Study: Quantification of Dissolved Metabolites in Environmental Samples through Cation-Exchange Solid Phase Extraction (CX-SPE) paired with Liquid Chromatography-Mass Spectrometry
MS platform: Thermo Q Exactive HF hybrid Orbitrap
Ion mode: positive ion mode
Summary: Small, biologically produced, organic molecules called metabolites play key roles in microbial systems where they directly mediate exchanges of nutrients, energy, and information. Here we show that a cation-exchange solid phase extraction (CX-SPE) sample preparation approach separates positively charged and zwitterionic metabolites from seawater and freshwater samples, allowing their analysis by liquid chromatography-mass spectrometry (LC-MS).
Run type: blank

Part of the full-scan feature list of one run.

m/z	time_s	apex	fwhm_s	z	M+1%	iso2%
246.145	399	1.7e4	11	-	-	-
251.985	399	1.5e4	8	-	-	-
363.191	399	1.4e4	16	-	-	-
109.101	400	2.3e4	24	-	-	-
189.019	400	1.9e4	10	-	-	-
392.192	400	1.8e4	24	-	-	-
277.155	400	1.5e4	9	-	-	-
82.945	400	1.5e4	7	-	-	-
189.095	401	2.3e4	18	-	-	-
288.144	402	2.0e4	10	-	-	-
302.139	402	1.6e4	7	-	-	-
261.955	403	2.3e4	7	-	-	-
105.034	403	1.9e4	20	-	-	-
149.014	403	1.8e4	13	-	-	-
444.167	403	1.5e4	9	-	-	-
234.185	403	1.4e4	7	-	-	-
438.179	404	3.9e4	76	-	-	-
170.081	404	2.8e4	18	-	-	-
289.176	404	2.7e4	13	-	-	-
468.972	404	2.3e4	9	-	-	-
371.327	404	1.9e4	7	-	-	-
532.439	404	1.7e4	8	-	-	-
281.150	405	3.6e4	75	-	-	-
169.097	405	2.6e4	87	-	-	-
562.612	405	2.6e4	9	-	-	-
674.107	405	2.2e4	7	-	-	-
446.990	405	2.1e4	4	-	-	-
453.190	405	2.0e4	6	-	-	-
339.264	405	2.0e4	10	-	-	-
521.216	405	1.7e4	8	-	-	-
316.175	405	1.6e4	7	-	-	-
141.102	406	2.0e4	8	-	-	-
222.149	406	1.9e4	25	-	-	-
290.072	406	1.6e4	10	-	-	-
85.040	406	1.4e4	12	-	-	-
680.060	407	3.0e4	9	-	-	-
646.174	407	2.9e4	12	-	-	-
226.108	407	2.9e4	100	-	-	-
354.336	407	1.9e4	15	-	-	-
277.155	407	1.6e4	8	-	-	-
181.109	407	1.6e4	13	-	-	-
286.201	407	1.3e4	8	-	-	-
218.211	408	1.8e4	6	-	-	-
286.249	408	4.8e4	104	-	-	-
179.118	408	2.0e4	15	-	-	-
95.050	408	1.9e4	12	-	-	-
193.159	408	1.7e4	7	-	-	-
154.050	408	1.6e4	4	-	-	-
451.117	409	2.8e4	7	-	-	-
91.042	409	2.3e4	9	-	-	-
312.144	409	1.9e4	8	-	-	-
308.197	409	1.6e4	10	-	-	-
245.150	409	1.6e4	8	-	-	-
156.138	409	1.6e4	8	-	-	-
110.080	410	2.3e4	84	-	-	-
82.066	410	1.5e4	11	-	-	-
163.087	411	2.2e4	14	-	-	-
297.192	411	2.1e4	11	-	-	-
297.049	411	2.1e4	12	-	-	-
616.264	411	1.9e4	15	-	-	-
452.321	411	1.9e4	29	-	-	-
250.941	411	1.7e4	17	-	-	-
178.108	411	1.6e4	8	-	-	-
523.231	411	1.5e4	12	-	-	-
68.462	411	1.3e4	8	-	-	-
226.053	412	2.3e4	29	-	-	-
158.096	412	2.0e4	4	-	-	-
156.102	412	1.9e4	14	-	-	-
189.019	412	1.8e4	7	-	-	-
153.066	413	2.0e4	54	-	-	-
184.170	413	1.7e4	19	-	-	-
137.046	414	2.3e4	12	-	-	-
234.185	414	1.8e4	13	-	-	-
261.121	414	1.8e4	8	-	-	-
88.022	414	1.6e4	16	-	-	-
162.113	415	3.2e4	23	-	-	-
155.081	415	2.4e4	8	-	-	-
194.129	415	2.4e4	13	-	-	-
371.229	415	2.4e4	15	-	-	-
243.134	415	2.1e4	24	-	-	-
370.186	415	1.4e4	7	-	-	-
120.056	416	2.2e4	24	-	-	-
135.044	416	1.8e4	39	-	-	-
106.065	416	1.5e4	8	-	-	-
132.102	417	7.0e4	76	-	-	-
86.097	418	2.5e4	67	-	-	-
188.128	418	2.3e4	22	-	-	-
244.118	418	2.2e4	48	-	-	-
202.216	418	1.9e4	5	-	-	-
227.183	418	1.7e4	10	-	-	-
324.077	418	1.7e4	8	-	-	-
505.221	419	6.5e4	69	-	-	-
126.077	419	4.1e4	46	-	-	-
112.062	419	2.7e4	53	-	-	-
209.013	419	2.2e4	9	-	-	-
352.259	419	2.1e4	11	-	-	-
170.129	419	1.4e4	4	-	-	-
396.169	420	4.6e4	75	-	-	-
166.086	420	2.7e4	32	-	-	-
245.095	420	2.5e4	5	-	-	-
